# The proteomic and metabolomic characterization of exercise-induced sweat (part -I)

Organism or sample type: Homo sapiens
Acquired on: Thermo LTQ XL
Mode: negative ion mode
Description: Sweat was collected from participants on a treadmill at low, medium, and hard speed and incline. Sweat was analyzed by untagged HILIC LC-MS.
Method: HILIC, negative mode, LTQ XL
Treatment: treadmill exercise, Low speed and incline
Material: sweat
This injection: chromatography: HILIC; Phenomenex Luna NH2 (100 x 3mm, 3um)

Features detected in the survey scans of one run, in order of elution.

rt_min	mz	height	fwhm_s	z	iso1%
9.47	128.036	2.1e4	3	-	-
9.50	166.015	2.0e4	2	-	-
9.57	166.015	2.1e4	2	-	-
9.62	107.045	1.8e4	2	-	-
9.68	134.037	2.1e4	4	-	-
9.78	107.025	2.1e4	4	-	-
9.91	166.015	2.1e4	2	-	-
9.97	135.031	2.1e4	3	-	-
10.03	186.816	2.2e4	1	-	-
10.08	166.016	2.3e4	3	-	-
10.13	186.809	2.2e4	2	-	-
10.14	111.021	1.5e4	2	-	-
10.16	166.015	1.9e4	2	-	-
10.17	128.036	2.2e4	2	-	-
10.23	145.052	1.8e4	2	-	-
10.23	114.021	1.8e4	1	-	-
10.24	115.041	1.8e4	4	-	-
10.24	174.956	1.8e4	2	-	-
10.26	166.015	1.9e4	3	-	-
10.30	118.051	1.7e4	1	-	-
10.37	134.037	1.8e4	3	-	-
10.37	145.052	1.6e4	2	-	-
10.48	115.040	2.0e4	2	-	-
10.53	111.021	1.6e4	2	-	-
10.55	114.020	1.6e4	2	-	-
10.63	125.035	1.8e4	2	-	-
10.63	123.021	1.8e4	2	-	-
10.68	137.009	2.1e4	4	-	-
10.69	180.862	1.9e4	2	-	-
10.69	168.837	1.8e4	3	-	-
10.71	111.021	1.9e4	2	-	-
10.73	135.031	2.3e4	2	-	-
10.77	128.036	1.8e4	2	-	-
10.78	111.020	1.7e4	2	-	-
10.79	135.031	2.2e4	2	-	-
10.82	118.052	1.8e4	2	-	-
10.84	120.057	2.2e4	1	-	-
10.86	125.036	1.9e4	3	-	-
10.87	166.016	1.6e4	2	-	-
10.89	135.030	2.0e4	2	-	-
10.89	128.036	2.1e4	1	-	-
10.91	118.052	1.6e4	2	-	-
10.92	145.053	2.1e4	2	-	-
10.93	186.809	2.1e4	2	-	-
10.98	178.950	2.2e4	6	-	-
11.01	166.016	2.1e4	2	-	-
11.01	120.057	2.1e4	5	-	-
11.01	304.915	2.0e4	2	-	-
11.03	148.052	1.6e4	2	-	-
11.04	128.036	1.7e4	2	-	-
11.04	111.020	1.8e4	4	-	-
11.04	125.036	1.7e4	2	-	-
11.12	129.032	2.2e4	2	-	-
11.18	120.057	2.3e4	7	-	-
11.18	186.815	1.6e4	1	-	-
11.19	125.036	2.2e4	3	-	-
11.19	123.021	1.7e4	1	-	-
11.19	107.036	2.2e4	3	-	-
11.19	135.030	2.3e4	2	-	-
11.20	113.037	1.2e4	1	-	-
11.21	148.051	1.7e4	2	-	-
11.21	108.021	1.6e4	2	-	-
11.22	186.805	1.8e4	2	-	-
11.25	137.010	2.3e4	2	-	-
11.25	118.051	1.8e4	2	-	-
11.33	110.037	2.2e4	3	-	-
11.36	107.036	1.8e4	3	-	-
11.36	113.036	1.4e4	2	-	-
11.37	148.052	1.8e4	3	-	-
11.38	108.021	2.2e4	2	-	-
11.39	145.052	2.2e4	3	-	-
11.47	125.036	1.9e4	4	-	-
11.49	186.795	2.1e4	2	-	-
11.50	148.052	1.7e4	1	-	-
11.53	140.986	2.0e4	5	-	-
11.55	120.057	1.8e4	1	-	-
11.55	123.021	2.0e4	2	-	-
11.56	145.053	1.7e4	3	-	-
11.58	128.036	1.5e4	2	-	-
11.58	115.041	1.4e4	2	-	-
11.60	135.030	2.0e4	3	-	-
11.61	186.797	2.0e4	2	-	-
11.64	145.052	2.1e4	4	-	-
11.68	125.037	2.0e4	4	-	-
11.69	108.021	1.6e4	2	-	-
11.73	145.052	1.8e4	2	-	-
11.74	111.021	1.8e4	5	-	-
11.74	123.020	1.4e4	1	-	-
11.77	122.037	2.3e4	7	-	-
11.77	140.987	2.1e4	3	-	-
11.79	114.020	2.1e4	4	-	-
11.79	111.020	1.8e4	2	-	-
11.81	135.030	1.9e4	1	-	-
11.82	101.025	2.0e4	3	-	-
11.82	186.795	1.8e4	1	-	-
11.83	166.016	1.6e4	2	-	-
11.86	128.053	1.8e4	4	-	-
11.89	114.020	1.6e4	2	-	-
12.02	115.041	1.7e4	2	-	-
12.02	145.053	1.5e4	2	-	-
